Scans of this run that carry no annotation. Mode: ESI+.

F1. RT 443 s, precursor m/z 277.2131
productMz = [119.0872, 219.2059, 232.2133, 264.0796]
rel = [999, 628, 193, 693]

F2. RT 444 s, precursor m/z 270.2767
productMz = [121.0977, 133.0951, 139.1143, 143.1079, 163.1455, 225.2248, 229.2247, 233.2191, 251.2293, 270.2785]
rel = [48, 32, 70, 41, 35, 37, 33, 57, 128, 999]

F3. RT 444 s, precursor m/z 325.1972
productMz = [109.0957, 113.0957, 161.1275, 177.0818, 265.2145, 266.1334, 268.1663, 273.2445, 306.2372, 325.1957]
rel = [45, 45, 45, 46, 51, 52, 69, 62, 59, 999]

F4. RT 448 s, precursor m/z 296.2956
productMz = [109.0997, 121.1013, 125.0764, 170.1086, 191.1796, 206.1468, 211.1435, 277.2234, 279.2383, 296.2931]
rel = [117, 84, 61, 63, 73, 78, 64, 105, 70, 999]

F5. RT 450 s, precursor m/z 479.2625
productMz = [233.0680, 297.2273, 335.2238, 423.1974, 441.3234, 459.3671, 463.3236, 477.2638, 477.3433, 479.2598]
rel = [96, 95, 120, 185, 132, 155, 127, 118, 123, 999]

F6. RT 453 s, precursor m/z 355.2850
productMz = [123.1196, 135.1147, 155.1281, 208.1060, 263.2352, 301.2921, 331.3087, 350.3081, 353.2246, 353.2680]
rel = [881, 677, 580, 903, 591, 720, 752, 677, 634, 999]

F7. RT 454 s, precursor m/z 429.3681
productMz = [309.2538, 361.2548, 393.3601, 411.3116, 411.3555, 412.3777, 427.2286, 427.2919, 427.3556, 429.3627]
rel = [184, 184, 355, 229, 360, 184, 169, 327, 284, 999]

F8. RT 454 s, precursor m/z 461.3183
productMz = [303.1829, 399.3333, 409.3523, 415.3005, 427.3477, 441.3490, 445.3735, 459.2809, 459.3171, 459.3752]
rel = [500, 444, 409, 437, 393, 444, 999, 480, 767, 810]

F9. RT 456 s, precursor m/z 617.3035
productMz = [259.0310, 269.1354, 306.2741, 339.2241, 614.4400, 615.3438, 615.4006, 615.4399, 615.4949, 617.2990]
rel = [163, 145, 101, 63, 80, 110, 143, 182, 78, 999]

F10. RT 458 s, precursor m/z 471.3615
productMz = [213.0526, 214.0955, 221.1587, 261.1153, 425.3400, 453.3342, 454.3258, 454.3552, 469.3428, 471.3675]
rel = [41, 58, 43, 70, 39, 108, 38, 41, 163, 999]

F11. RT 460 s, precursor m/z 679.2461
productMz = [325.2021, 337.0371, 337.0999, 338.1069, 365.0247, 365.1346, 366.1373, 367.1299, 676.3928, 677.4241]
rel = [44, 49, 487, 136, 41, 999, 264, 43, 43, 131]

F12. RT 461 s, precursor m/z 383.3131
productMz = [90.0561, 95.0852, 101.0771, 151.1441, 211.1639, 269.2522, 327.0916, 366.3661, 381.1385, 383.3126]
rel = [62, 69, 79, 66, 58, 76, 64, 101, 86, 999]

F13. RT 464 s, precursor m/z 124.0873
productMz = [95.6647, 124.0880]
rel = [128, 999]

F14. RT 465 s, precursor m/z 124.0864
productMz = [123.3703, 123.7651, 124.0588, 124.0879, 124.1638, 124.3409, 124.4436]
rel = [106, 80, 46, 999, 114, 31, 46]

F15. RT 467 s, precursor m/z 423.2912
productMz = [93.0721, 119.0873, 175.1032, 180.9867, 185.1080, 198.9990, 213.1643, 269.2141, 293.1209, 423.2869]
rel = [117, 112, 168, 239, 119, 191, 118, 102, 180, 999]

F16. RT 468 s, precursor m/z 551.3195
productMz = [251.1304, 341.1079, 449.2613, 451.2481, 477.2220, 515.4293, 548.3865, 549.3018, 549.3828, 551.3179]
rel = [29, 29, 31, 43, 48, 30, 35, 76, 283, 999]

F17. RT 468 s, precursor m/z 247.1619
productMz = [95.0862, 108.0889, 109.0975, 124.0922, 163.1522, 165.1046, 201.1064]
rel = [562, 291, 378, 999, 524, 465, 407]

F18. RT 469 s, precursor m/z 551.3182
productMz = [227.1181, 422.1930, 449.2581, 451.2648, 477.2491, 496.2561, 548.3502, 549.3256, 549.3726, 551.3179]
rel = [15, 17, 25, 34, 23, 20, 20, 66, 199, 999]

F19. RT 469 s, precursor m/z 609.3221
productMz = [211.1236, 267.1522, 279.2289, 295.2193, 497.1975, 595.4376, 606.3922, 607.3887, 607.4506, 609.3238]
rel = [113, 110, 118, 120, 113, 111, 121, 134, 160, 999]

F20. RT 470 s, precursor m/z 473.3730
productMz = [125.1032, 143.0830, 217.1416, 218.1567, 239.2311, 313.2701, 314.2375, 455.3712, 456.3701, 471.3314]
rel = [156, 123, 413, 93, 147, 425, 101, 999, 140, 87]

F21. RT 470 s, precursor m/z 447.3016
productMz = [163.1494, 303.2237, 304.2416, 333.1013, 337.2808, 389.1682, 431.3452, 445.2293, 445.3100, 445.3763]
rel = [260, 999, 255, 263, 255, 319, 438, 852, 386, 461]

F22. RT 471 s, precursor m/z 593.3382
productMz = [123.1164, 193.1241, 205.1668, 339.2741, 463.1935, 481.2087, 537.2651, 538.2737, 591.3773, 591.4301]
rel = [249, 217, 200, 208, 376, 328, 999, 390, 468, 206]

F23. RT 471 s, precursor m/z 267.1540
productMz = [99.0286, 109.1429, 164.1558, 226.1078, 265.1282, 265.2376]
rel = [732, 232, 999, 511, 476, 279]

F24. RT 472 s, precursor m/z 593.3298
productMz = [275.1903, 277.2192, 279.2208, 293.2118, 295.2290, 419.1885, 537.2620, 575.4697, 591.4006, 593.3271]
rel = [74, 75, 114, 98, 103, 77, 74, 76, 88, 999]

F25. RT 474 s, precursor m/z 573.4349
productMz = [112.0878, 165.0869, 239.2363, 261.1092, 337.0510, 337.1056, 425.2893, 519.4094, 571.4073, 573.4296]
rel = [69, 71, 67, 191, 75, 157, 69, 65, 92, 999]

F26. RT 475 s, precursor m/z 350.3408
productMz = [88.1040, 97.1069, 119.0837, 170.1584, 184.1698, 195.0658, 225.2095, 240.2397, 266.2744, 350.3361]
rel = [124, 99, 74, 89, 133, 75, 108, 103, 74, 999]

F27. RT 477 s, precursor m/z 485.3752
productMz = [123.0453, 125.0883, 183.0936, 229.1417, 257.1376, 280.1527, 464.3507, 469.3676, 483.3512, 485.3791]
rel = [48, 49, 37, 37, 37, 37, 38, 39, 72, 999]

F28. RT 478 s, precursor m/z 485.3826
productMz = [169.1237, 185.1181, 313.2288, 465.3529, 465.4093, 469.3551, 469.3932, 483.2748, 483.3517, 485.3878]
rel = [126, 105, 103, 147, 150, 109, 98, 222, 316, 999]

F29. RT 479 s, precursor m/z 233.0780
productMz = [233.0493, 233.0794, 233.5583]
rel = [183, 999, 10]

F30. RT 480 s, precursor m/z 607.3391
productMz = [161.0824, 293.2164, 295.2207, 553.2690, 588.4491, 591.4424, 605.3114, 605.3809, 605.4135, 607.3477]
rel = [100, 99, 91, 128, 94, 173, 266, 171, 164, 999]

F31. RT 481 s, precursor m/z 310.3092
productMz = [102.0827, 109.0966, 195.1325, 199.1175, 218.1885, 245.1963, 268.2890, 275.1979, 293.2047, 308.2043]
rel = [850, 999, 940, 567, 627, 835, 701, 641, 716, 641]

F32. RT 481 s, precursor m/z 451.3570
productMz = [109.1072, 173.1348, 175.1487, 177.1602, 203.1791, 215.0881, 227.1754, 273.1872, 313.2055, 449.3453]
rel = [585, 679, 585, 538, 999, 757, 538, 585, 562, 679]

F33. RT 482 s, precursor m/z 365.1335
productMz = [81.0734, 175.1342, 183.1651, 255.2041, 311.2702, 337.9298, 349.3399, 363.2307, 363.2844, 365.1357]
rel = [21, 20, 25, 25, 25, 20, 20, 27, 137, 999]

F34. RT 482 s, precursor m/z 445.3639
productMz = [81.0698, 141.0845, 185.1302, 225.1775, 409.3340, 426.3402, 427.3335, 443.2859, 443.3372, 445.3615]
rel = [283, 259, 287, 262, 287, 273, 620, 432, 634, 999]

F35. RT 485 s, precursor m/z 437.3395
productMz = [116.0506, 160.1223, 223.1297, 245.1948, 395.2480, 419.3012, 419.3444, 435.2291, 435.2723, 437.3390]
rel = [22, 21, 22, 20, 21, 61, 23, 22, 35, 999]

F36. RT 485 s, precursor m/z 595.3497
productMz = [141.0706, 247.0624, 445.3706, 539.2911, 557.4091, 577.4837, 592.4304, 593.3471, 593.3818, 595.3463]
rel = [82, 82, 74, 116, 85, 95, 96, 77, 112, 999]

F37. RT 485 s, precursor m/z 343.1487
productMz = [81.0679, 105.0352, 129.0970, 138.1334, 163.0360, 163.0758, 164.0831, 198.1483, 252.1866, 307.1040]
rel = [168, 311, 126, 128, 157, 999, 119, 146, 146, 137]

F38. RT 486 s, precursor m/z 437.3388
productMz = [173.1242, 175.1555, 221.2336, 225.1108, 225.1599, 395.2778, 398.3240, 413.2949, 423.2743, 437.3418]
rel = [88, 103, 76, 108, 88, 129, 93, 80, 77, 999]

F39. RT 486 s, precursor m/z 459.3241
productMz = [106.0540, 221.1407, 243.2043, 247.2449, 289.2075, 297.2777, 439.3471, 440.3477, 457.3673, 459.3260]
rel = [172, 169, 204, 233, 193, 312, 769, 280, 999, 970]

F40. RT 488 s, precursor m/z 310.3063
productMz = [85.0586, 156.1797, 164.0898, 177.1477, 179.1414, 181.1232, 240.2297, 307.7415, 310.3053]
rel = [130, 85, 73, 53, 128, 68, 57, 32, 999]

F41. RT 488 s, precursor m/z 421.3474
productMz = [135.1178, 172.9943, 174.1372, 179.1802, 180.9894, 266.2513, 293.1066, 352.2380, 403.3344, 421.3452]
rel = [88, 86, 94, 91, 95, 85, 93, 84, 115, 999]

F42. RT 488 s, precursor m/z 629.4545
productMz = [245.1441, 355.2168, 373.1405, 373.2207, 455.3756, 611.4553, 612.4532, 613.4645, 627.4308, 629.4507]
rel = [504, 714, 442, 999, 614, 859, 548, 438, 679, 464]

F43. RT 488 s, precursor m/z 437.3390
productMz = [93.0660, 112.0812, 125.0976, 161.0722, 175.1540, 182.1110, 189.1303, 227.1385, 263.1620, 422.3588]
rel = [753, 985, 712, 999, 958, 916, 807, 684, 712, 712]

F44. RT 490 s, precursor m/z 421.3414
productMz = [162.1428, 189.1667, 192.1368, 223.1509, 229.1891, 239.1555, 349.1493, 349.1741, 352.2650, 421.3456]
rel = [258, 182, 172, 189, 215, 194, 194, 172, 208, 999]

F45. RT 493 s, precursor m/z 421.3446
productMz = [95.0826, 161.1276, 166.1342, 171.1124, 180.9869, 205.1813, 215.1764, 293.1212, 324.2589, 421.3409]
rel = [222, 367, 226, 197, 429, 193, 258, 248, 197, 999]

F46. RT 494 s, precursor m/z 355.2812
productMz = [271.2333, 278.2173, 279.2046, 299.2688, 300.1916, 331.2929, 353.1581, 353.3417, 353.3639, 355.2812]
rel = [239, 229, 239, 213, 229, 190, 219, 383, 400, 999]

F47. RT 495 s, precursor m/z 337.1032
productMz = [97.0942, 111.1175, 161.0991, 167.1694, 207.2094, 256.2538, 281.2446, 335.1909, 335.3320, 337.1002]
rel = [16, 19, 20, 17, 30, 34, 16, 20, 33, 999]

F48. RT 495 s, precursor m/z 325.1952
productMz = [97.0830, 102.0970, 109.1047, 139.1497, 163.1531, 199.1436, 256.2467, 306.3265, 323.2127, 325.1981]
rel = [52, 70, 61, 51, 61, 62, 147, 50, 49, 999]

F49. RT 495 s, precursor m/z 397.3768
productMz = [95.0893, 135.1078, 161.1291, 175.1226, 257.1248, 282.2567, 301.2672, 379.3180, 395.3583, 397.3713]
rel = [335, 556, 594, 288, 358, 292, 330, 519, 297, 999]

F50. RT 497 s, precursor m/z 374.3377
productMz = [304.2897, 305.1117, 334.2919, 374.3329]
rel = [79, 82, 88, 999]

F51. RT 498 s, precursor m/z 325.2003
productMz = [180.1600, 186.1832, 193.1609, 199.0910, 248.2002, 256.2601, 269.1441, 284.2829, 323.1539, 323.3003]
rel = [612, 587, 624, 562, 624, 587, 999, 937, 687, 887]

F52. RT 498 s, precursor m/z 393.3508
productMz = [113.1235, 145.1099, 159.1119, 171.1140, 187.1427, 263.2756, 299.2747, 353.2254, 391.2856, 393.3496]
rel = [344, 284, 422, 521, 478, 280, 383, 267, 310, 999]

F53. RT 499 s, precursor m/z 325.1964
productMz = [83.0887, 171.1381, 181.1445, 186.1388, 199.1620, 256.2663, 283.2581, 307.2843, 323.2713, 325.1990]
rel = [115, 143, 107, 100, 108, 117, 102, 122, 95, 999]

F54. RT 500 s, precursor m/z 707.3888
productMz = [101.0960, 115.0767, 117.0912, 175.1285, 233.1822, 291.2054, 351.0635, 365.1297, 705.4294, 705.4798]
rel = [514, 509, 999, 630, 845, 490, 476, 742, 714, 845]

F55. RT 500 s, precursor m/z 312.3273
productMz = [88.0538, 91.0539, 100.0731, 102.0920, 116.1093, 149.0567, 215.1815, 224.2138, 227.1807, 312.3249]
rel = [36, 44, 47, 49, 40, 42, 30, 33, 35, 999]

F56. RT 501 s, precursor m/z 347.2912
productMz = [165.0801, 178.0811, 206.0866, 237.0580, 345.1550, 347.2898]
rel = [87, 34, 121, 135, 79, 999]

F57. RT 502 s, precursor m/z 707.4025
productMz = [233.1820, 337.1056, 338.0858, 365.1465, 475.1970, 577.2632, 651.3538, 652.3423, 705.4843, 707.3930]
rel = [43, 180, 32, 38, 53, 36, 75, 33, 37, 999]

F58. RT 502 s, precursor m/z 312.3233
productMz = [88.0570, 145.1003, 149.0630, 171.0998, 195.1700, 209.1437, 269.1207, 293.1794, 293.2175, 312.3203]
rel = [75, 67, 199, 84, 80, 70, 115, 102, 89, 999]

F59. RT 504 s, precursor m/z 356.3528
productMz = [95.0843, 100.0722, 111.1157, 157.1461, 177.1665, 184.1409, 319.2864, 337.2745, 338.3256, 339.3492]
rel = [999, 243, 986, 718, 513, 743, 615, 666, 615, 461]

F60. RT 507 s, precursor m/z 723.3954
productMz = [409.1388, 425.0630, 439.2261, 555.1838, 555.2283, 667.2880, 667.3344, 721.4072, 721.4907, 723.3888]
rel = [49, 43, 38, 53, 52, 70, 156, 118, 38, 999]

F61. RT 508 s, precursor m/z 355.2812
productMz = [97.1038, 126.0881, 181.1508, 227.1767, 265.2307, 273.2496, 337.2811, 353.1982, 353.3276, 355.2793]
rel = [92, 124, 76, 76, 78, 70, 102, 106, 114, 999]

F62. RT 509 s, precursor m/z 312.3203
productMz = [97.0955, 133.1009, 157.0579, 161.0718, 169.0887, 195.0638, 209.1155, 227.1450, 268.2764, 277.2130]
rel = [579, 868, 810, 970, 608, 926, 854, 999, 767, 868]

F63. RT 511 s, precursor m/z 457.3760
productMz = [111.1125, 201.1096, 201.1500, 237.0749, 295.2852, 297.2842, 315.2922, 440.3880, 455.3902, 457.3779]
rel = [173, 191, 297, 222, 156, 999, 170, 269, 292, 202]

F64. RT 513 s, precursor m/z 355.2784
productMz = [123.0799, 226.1461, 353.2608, 353.3046, 353.3329, 353.3550, 355.2799]
rel = [161, 99, 327, 135, 99, 135, 999]

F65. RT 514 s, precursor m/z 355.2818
productMz = [120.0754, 177.1315, 189.1519, 191.1747, 240.0743, 251.2567, 295.2279, 336.3170, 353.3536, 355.2839]
rel = [203, 123, 130, 133, 228, 322, 151, 193, 133, 999]

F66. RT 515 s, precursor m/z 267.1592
productMz = [249.1544]
rel = [999]

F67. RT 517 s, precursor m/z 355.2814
productMz = [84.0924, 86.0961, 97.0694, 113.0571, 239.2438, 319.2169, 335.3582, 337.2650, 353.2090, 355.2831]
rel = [106, 186, 140, 125, 106, 119, 190, 121, 138, 999]

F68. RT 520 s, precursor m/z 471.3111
productMz = [199.1243, 221.1204, 228.1988, 297.2881, 298.2913, 307.3081, 380.1620, 452.3531, 469.3529, 471.3046]
rel = [278, 124, 129, 124, 126, 194, 129, 136, 250, 999]

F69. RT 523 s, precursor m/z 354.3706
productMz = [177.1326, 197.1531, 276.2079, 284.2455, 284.2989, 285.1902, 294.2806, 317.2118, 352.3592, 354.3686]
rel = [14, 12, 20, 14, 33, 15, 18, 15, 16, 999]

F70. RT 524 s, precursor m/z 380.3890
productMz = [111.0823, 117.0688, 125.1329, 127.1505, 183.1384, 195.1233, 212.2015, 226.2179, 294.1947, 324.3107]
rel = [835, 627, 910, 641, 835, 761, 999, 805, 671, 671]

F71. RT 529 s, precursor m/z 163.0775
productMz = [105.0347]
rel = [999]

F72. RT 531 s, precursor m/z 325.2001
productMz = [117.0317, 121.1042, 267.0284, 307.1824, 309.2527, 323.3004, 325.1961]
rel = [15, 38, 31, 46, 22, 32, 999]

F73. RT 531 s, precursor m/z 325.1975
productMz = [97.1038, 111.1173, 159.1181, 193.1590, 257.2168, 293.2043, 307.1226, 307.1582, 307.2529, 325.1966]
rel = [55, 61, 56, 62, 43, 48, 63, 84, 46, 999]

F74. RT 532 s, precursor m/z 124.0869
productMz = [123.0699, 124.0602, 124.0873, 124.3460]
rel = [43, 115, 999, 39]

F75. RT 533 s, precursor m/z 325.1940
productMz = [176.1384, 181.0984, 185.1754, 191.1540, 219.1678, 254.2346, 279.2215, 282.2659, 323.2725, 325.1958]
rel = [34, 28, 40, 59, 52, 33, 39, 49, 130, 999]

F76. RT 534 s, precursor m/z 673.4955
productMz = [189.0959, 253.1020, 335.2140, 339.2802, 375.2457, 393.2603, 652.5312, 671.4369, 671.4974, 673.5003]
rel = [30, 30, 39, 36, 42, 34, 37, 67, 110, 999]

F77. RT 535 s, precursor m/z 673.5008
productMz = [163.0742, 252.2161, 285.2841, 335.2129, 371.2669, 448.2842, 501.3231, 543.3749, 655.4838, 671.4858]
rel = [276, 290, 285, 425, 271, 266, 364, 346, 280, 999]

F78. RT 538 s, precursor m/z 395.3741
productMz = [91.0580, 105.0759, 175.1506, 187.1428, 243.2147, 325.2846, 336.2736, 393.3202, 393.3801, 395.3698]
rel = [250, 237, 207, 244, 200, 196, 210, 217, 203, 999]

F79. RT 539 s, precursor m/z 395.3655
productMz = [109.1051, 125.1250, 145.1024, 192.1811, 245.2054, 251.2352, 377.3333, 393.2683, 393.3166, 395.3619]
rel = [123, 165, 127, 136, 121, 123, 176, 191, 185, 999]

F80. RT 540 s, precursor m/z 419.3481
productMz = [91.0560, 123.1175, 134.1040, 152.9931, 153.0566, 179.0999, 183.2196, 240.1990, 298.2886, 419.3466]
rel = [122, 125, 146, 120, 425, 122, 118, 148, 132, 999]

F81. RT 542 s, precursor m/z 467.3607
productMz = [183.1384, 185.2032, 202.1159, 202.1802, 220.2169, 265.1935, 265.2524, 393.3320, 465.3635, 465.4091]
rel = [722, 544, 455, 999, 419, 464, 473, 508, 651, 589]

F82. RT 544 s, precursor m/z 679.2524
productMz = [337.0984, 338.0153, 338.0747, 338.1141, 365.1363, 366.1408, 367.3111, 676.5239, 677.4594, 677.5331]
rel = [411, 62, 61, 103, 999, 310, 67, 168, 64, 115]

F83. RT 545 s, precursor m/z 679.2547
productMz = [199.1701, 337.1087, 338.1044, 365.1360, 366.1397, 675.5314, 676.4704, 676.5363, 677.4583, 677.5129]
rel = [140, 545, 139, 999, 206, 95, 133, 80, 90, 94]

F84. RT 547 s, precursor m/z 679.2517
productMz = [239.1636, 337.1034, 338.1093, 365.1362, 366.1344, 675.4839, 675.5106, 676.4993, 677.4880, 677.5282]
rel = [101, 471, 98, 999, 179, 67, 84, 76, 84, 84]

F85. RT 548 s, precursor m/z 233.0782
productMz = [147.0605, 160.0497, 192.1462, 233.0777]
rel = [110, 131, 106, 999]

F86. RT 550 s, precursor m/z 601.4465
productMz = [111.0809, 317.1683, 318.1748, 319.1820, 365.0920, 365.1404, 411.3623, 412.3669, 599.4706, 601.4525]
rel = [119, 463, 157, 222, 133, 198, 999, 368, 243, 572]

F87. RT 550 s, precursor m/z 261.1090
productMz = [259.2309, 261.1073]
rel = [31, 999]

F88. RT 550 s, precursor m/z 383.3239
productMz = [109.0619, 125.1029, 135.1115, 149.0586, 175.0983, 175.1412, 191.1538, 312.3415, 349.2907, 381.3640]
rel = [638, 552, 533, 666, 638, 638, 571, 999, 514, 932]

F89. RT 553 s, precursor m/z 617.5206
productMz = [137.0491, 261.2150, 262.2297, 315.9165, 321.2840, 323.2888, 333.2363, 335.2608, 615.4512, 615.5590]
rel = [408, 486, 392, 458, 878, 999, 397, 800, 662, 397]

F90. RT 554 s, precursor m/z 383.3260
productMz = [125.1266, 163.1504, 221.2225, 229.1602, 247.2432, 257.1937, 381.1376, 381.2173, 381.3070, 383.3271]
rel = [135, 94, 71, 69, 74, 67, 117, 80, 108, 999]

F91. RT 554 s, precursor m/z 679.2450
productMz = [283.2464, 337.1035, 338.1005, 365.0425, 365.1362, 366.1351, 367.1367, 676.5242, 676.6251, 677.5278]
rel = [73, 509, 90, 80, 999, 386, 64, 203, 63, 103]

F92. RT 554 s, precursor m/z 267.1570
productMz = [171.1141, 239.1393, 242.2446, 249.1459, 265.1044]
rel = [214, 999, 892, 660, 571]

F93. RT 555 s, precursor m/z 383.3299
productMz = [139.0792, 153.1693, 159.1262, 173.1289, 338.3552, 339.3481, 340.2081, 381.0892, 381.2285, 383.3277]
rel = [63, 88, 65, 60, 71, 68, 102, 84, 110, 999]

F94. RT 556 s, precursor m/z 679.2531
productMz = [337.1057, 338.0906, 365.0836, 365.1364, 366.1419, 367.1322, 676.4774, 676.5249, 677.4959, 677.5418]
rel = [489, 64, 148, 999, 248, 110, 63, 70, 56, 57]

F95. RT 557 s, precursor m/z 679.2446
productMz = [119.0903, 284.2587, 291.2204, 337.1030, 365.0614, 365.1385, 366.1393, 383.3361, 676.6026, 677.5319]
rel = [56, 64, 60, 695, 69, 999, 228, 69, 80, 66]

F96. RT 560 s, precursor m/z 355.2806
productMz = [107.0827, 152.1544, 242.1599, 247.2713, 257.1331, 352.1102, 353.1895, 353.2853, 355.2769]
rel = [113, 126, 111, 49, 72, 32, 81, 57, 999]

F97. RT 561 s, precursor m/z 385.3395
productMz = [97.0662, 259.2064, 273.1748, 286.2608, 316.3078, 332.6656, 338.3380, 351.2080, 369.2401, 385.3446]
rel = [423, 227, 109, 172, 99, 94, 137, 118, 116, 999]

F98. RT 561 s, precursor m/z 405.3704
productMz = [113.1024, 139.0759, 142.0556, 193.1973, 196.1446, 223.1645, 226.1341, 376.1580, 403.3008, 405.3739]
rel = [255, 321, 143, 172, 181, 185, 153, 169, 200, 999]

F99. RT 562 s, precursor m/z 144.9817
productMz = [103.9570, 121.9676, 127.0766, 131.9497, 144.9802]
rel = [122, 498, 226, 216, 999]

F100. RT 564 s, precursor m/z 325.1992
productMz = [289.1955, 323.1906, 323.2959, 325.1970]
rel = [54, 76, 125, 999]

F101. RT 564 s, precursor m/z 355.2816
productMz = [183.1037, 265.1814, 353.2486, 353.3347, 355.2787]
rel = [87, 92, 237, 97, 999]

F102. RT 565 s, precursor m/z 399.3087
productMz = [163.1639, 175.0885, 243.1525, 257.1921, 261.1536, 379.2616, 397.3136, 397.3459, 397.3820, 399.3105]
rel = [228, 182, 142, 139, 142, 147, 351, 886, 187, 999]

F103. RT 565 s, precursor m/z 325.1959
productMz = [307.1653, 325.1973]
rel = [93, 999]

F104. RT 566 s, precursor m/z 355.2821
productMz = [317.7885, 336.3096, 353.2672]
rel = [227, 651, 999]

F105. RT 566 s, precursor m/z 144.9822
productMz = [103.9516, 105.9552, 121.9499, 121.9679, 144.9809]
rel = [185, 91, 266, 722, 999]

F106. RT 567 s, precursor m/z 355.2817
productMz = [95.0856, 355.2826]
rel = [104, 999]

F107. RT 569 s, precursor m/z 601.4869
productMz = [227.2041, 261.1116, 279.2216, 317.1937, 319.2208, 365.0781, 365.1337, 447.2888, 545.4675, 601.4784]
rel = [194, 128, 104, 117, 104, 172, 134, 104, 124, 999]

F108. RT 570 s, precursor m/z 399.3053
productMz = [163.0668, 252.1865, 255.0998, 257.2307, 299.1719, 324.1807, 338.1039, 361.3777, 397.3858, 399.3048]
rel = [42, 91, 174, 69, 147, 81, 106, 184, 108, 999]

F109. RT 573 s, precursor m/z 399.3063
productMz = [97.0545, 111.0973, 176.1519, 177.1059, 205.1163, 244.2172, 261.2654, 337.2777, 397.3879, 399.3053]
rel = [188, 127, 171, 115, 136, 127, 107, 124, 268, 999]

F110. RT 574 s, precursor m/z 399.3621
productMz = [109.0663, 150.0508, 241.1716, 262.1171, 269.2293, 337.0757, 342.3390, 381.4085, 397.3308, 399.3642]
rel = [396, 230, 367, 413, 362, 299, 287, 327, 327, 999]

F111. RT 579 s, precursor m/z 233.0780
productMz = [135.1031, 163.1588, 233.0766]
rel = [54, 26, 999]

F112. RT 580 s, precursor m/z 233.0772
productMz = [207.1292, 233.0797]
rel = [44, 999]

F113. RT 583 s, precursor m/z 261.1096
productMz = [187.1486, 261.1121]
rel = [37, 999]

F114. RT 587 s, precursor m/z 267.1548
productMz = [99.0443, 232.9854, 267.1535]
rel = [160, 99, 999]

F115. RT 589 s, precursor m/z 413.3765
productMz = [95.0883, 97.0654, 98.0570, 109.0657, 227.1761, 283.2485, 363.2510, 395.3456, 411.3578, 413.3720]
rel = [78, 80, 72, 98, 95, 98, 68, 85, 189, 999]

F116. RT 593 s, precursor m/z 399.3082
productMz = [233.0581, 258.1844, 299.2614, 397.2837, 397.3465, 399.3107]
rel = [84, 98, 120, 57, 69, 999]

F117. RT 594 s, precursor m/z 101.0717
productMz = [88.6609, 101.0707]
rel = [45, 999]

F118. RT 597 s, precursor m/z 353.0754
productMz = [211.0711, 213.1036, 224.8970, 230.1398, 231.1265, 290.0055, 293.1920, 297.2429, 313.0215, 353.0709]
rel = [195, 182, 178, 999, 168, 172, 235, 205, 178, 202]

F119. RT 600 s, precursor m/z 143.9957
productMz = [84.9625, 86.9383, 100.9954, 104.0092, 105.0313, 115.9355, 116.9707, 119.0058, 120.9862, 121.9689]
rel = [182, 174, 229, 225, 269, 218, 400, 218, 178, 999]

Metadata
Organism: Homo sapiens
Mass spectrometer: maXis
Study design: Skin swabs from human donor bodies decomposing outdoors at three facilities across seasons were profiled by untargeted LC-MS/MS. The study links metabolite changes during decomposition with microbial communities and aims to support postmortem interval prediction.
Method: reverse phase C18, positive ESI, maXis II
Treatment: decomposition of donor body outdoors
Extract: 80% methanol
Clinical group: deceased
Material: skin swab
Project: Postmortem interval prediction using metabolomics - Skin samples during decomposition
